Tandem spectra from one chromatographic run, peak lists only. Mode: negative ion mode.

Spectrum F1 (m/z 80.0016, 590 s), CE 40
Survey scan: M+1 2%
- 80.0022,1.00
- 67.1980,0.17
- 54.7514,0.16

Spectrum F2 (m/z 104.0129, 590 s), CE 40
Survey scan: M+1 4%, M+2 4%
- 104.0135,1.00
- 98.4147,0.05
- 81.1017,0.05
- 57.9276,0.05
- 81.8397,0.05

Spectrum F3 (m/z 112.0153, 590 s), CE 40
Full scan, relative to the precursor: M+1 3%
- 112.0158,1.00
- 77.9886,0.12
- 73.7078,0.10
- 84.3879,0.09
- 89.6741,0.09
- 51.6398,0.09
- 62.9906,0.09
- 50.1996,0.09

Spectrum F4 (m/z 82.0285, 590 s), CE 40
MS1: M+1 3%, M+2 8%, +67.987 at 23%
- 82.0289,1.00
- 77.5837,0.12
- 50.9052,0.11
- 62.1458,0.10

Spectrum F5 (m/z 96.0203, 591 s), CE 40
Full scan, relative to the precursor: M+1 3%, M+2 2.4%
- 96.0207,1.00
- 84.6575,0.12
- 88.3244,0.11
- 80.3920,0.09

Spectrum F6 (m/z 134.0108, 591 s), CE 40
- 134.0119,1.00
- 66.0100,0.70
- 107.0240,0.34
- 107.0370,0.08
- 93.0221,0.07

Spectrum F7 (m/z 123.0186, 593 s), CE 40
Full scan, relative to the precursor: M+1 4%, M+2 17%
- 89.2819,1.00
- 61.9807,0.88

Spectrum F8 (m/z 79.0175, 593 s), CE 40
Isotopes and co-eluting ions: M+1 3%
- 79.0178,1.00
- 71.1965,0.09

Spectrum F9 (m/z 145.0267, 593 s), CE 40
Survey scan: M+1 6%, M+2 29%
- 145.0277,1.00
- 66.0102,0.47
- 113.0729,0.19
- 65.8835,0.19
- 52.8940,0.18

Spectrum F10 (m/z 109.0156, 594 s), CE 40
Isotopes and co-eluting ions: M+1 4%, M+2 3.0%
- 109.0159,1.00
- 104.7216,0.45
- 50.0147,0.43
- 53.0454,0.40
- 96.2069,0.36
- 53.5771,0.35
- 91.7493,0.34

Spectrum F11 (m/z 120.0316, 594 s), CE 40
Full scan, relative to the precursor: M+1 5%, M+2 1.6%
- 105.9545,1.00
- 115.1709,0.84
- 114.1779,0.74

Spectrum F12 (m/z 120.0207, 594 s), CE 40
- 93.0211,1.00
- 66.0101,0.14

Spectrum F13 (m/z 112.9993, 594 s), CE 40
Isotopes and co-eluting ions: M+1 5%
- 101.0796,1.00
- 102.8528,0.97
- 60.0872,0.87

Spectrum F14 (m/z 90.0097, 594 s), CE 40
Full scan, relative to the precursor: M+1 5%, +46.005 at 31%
- 53.6475,1.00

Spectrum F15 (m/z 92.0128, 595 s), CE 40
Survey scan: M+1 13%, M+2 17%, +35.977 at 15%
- 66.0103,1.00
- 65.0149,0.37
- 60.1524,0.23

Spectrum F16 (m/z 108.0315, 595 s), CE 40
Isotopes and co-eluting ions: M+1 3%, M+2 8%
- 108.0326,1.00
- 76.5076,0.77

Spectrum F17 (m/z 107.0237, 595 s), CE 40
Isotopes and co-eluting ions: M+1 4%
- 107.0237,1.00
- 66.0102,0.69

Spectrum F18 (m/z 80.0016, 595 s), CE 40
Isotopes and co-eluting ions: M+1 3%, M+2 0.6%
- 80.0019,1.00
- 62.4722,0.18
- 62.0328,0.17

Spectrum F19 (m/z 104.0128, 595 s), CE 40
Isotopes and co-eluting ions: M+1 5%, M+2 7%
- 104.0134,1.00
- 56.0207,0.05

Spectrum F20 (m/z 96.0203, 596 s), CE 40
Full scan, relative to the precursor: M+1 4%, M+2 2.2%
- 96.0209,1.00
- 79.8577,0.12
- 73.1989,0.11
- 80.2302,0.10

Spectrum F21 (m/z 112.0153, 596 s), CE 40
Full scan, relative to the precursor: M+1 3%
- 112.0159,1.00
- 74.2839,0.10
- 99.5824,0.10
- 75.1851,0.09
- 63.4948,0.09

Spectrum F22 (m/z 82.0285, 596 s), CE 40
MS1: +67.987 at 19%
- 82.0290,1.00
- 71.2724,0.13
- 67.0018,0.12

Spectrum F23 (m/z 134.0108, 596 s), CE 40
- 134.0120,1.00
- 66.0101,0.94
- 107.0243,0.50
- 108.0320,0.08

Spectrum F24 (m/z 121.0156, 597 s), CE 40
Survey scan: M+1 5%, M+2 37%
- 121.0164,1.00
- 86.2262,0.31
- 57.8340,0.30

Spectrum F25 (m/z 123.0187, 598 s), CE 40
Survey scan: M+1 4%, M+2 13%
- 54.2468,1.00
- 68.4568,0.98
- 88.3771,0.91
- 119.5555,0.91

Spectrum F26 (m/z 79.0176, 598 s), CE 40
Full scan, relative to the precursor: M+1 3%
- 79.0180,1.00
- 78.9194,0.14

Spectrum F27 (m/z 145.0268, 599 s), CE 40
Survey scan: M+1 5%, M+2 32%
- 145.0276,1.00
- 66.0103,0.41
- 68.0963,0.18
- 76.1724,0.18
- 73.4328,0.16

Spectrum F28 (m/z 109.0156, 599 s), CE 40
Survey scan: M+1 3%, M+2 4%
- 109.0164,1.00
- 56.1734,0.35
- 85.6724,0.33
- 57.9170,0.30
- 87.2737,0.27

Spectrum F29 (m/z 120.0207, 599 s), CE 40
- 93.0212,1.00
- 66.0102,0.15

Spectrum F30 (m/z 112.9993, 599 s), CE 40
- 67.9577,1.00
- 60.2336,0.91
- 67.1367,0.86
- 71.4160,0.85
- 68.0429,0.82
- 88.0392,0.81

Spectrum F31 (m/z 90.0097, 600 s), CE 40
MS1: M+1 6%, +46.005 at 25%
- 55.1203,1.00
- 74.7688,0.97
- 70.4695,0.85

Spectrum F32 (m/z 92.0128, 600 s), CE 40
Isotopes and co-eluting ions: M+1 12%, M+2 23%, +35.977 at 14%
- 66.0102,1.00
- 65.0150,0.59

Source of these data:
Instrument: Thermo Orbitrap Exploris 120
Method: QC scan range m/z 70-160
Run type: pooled QC
Run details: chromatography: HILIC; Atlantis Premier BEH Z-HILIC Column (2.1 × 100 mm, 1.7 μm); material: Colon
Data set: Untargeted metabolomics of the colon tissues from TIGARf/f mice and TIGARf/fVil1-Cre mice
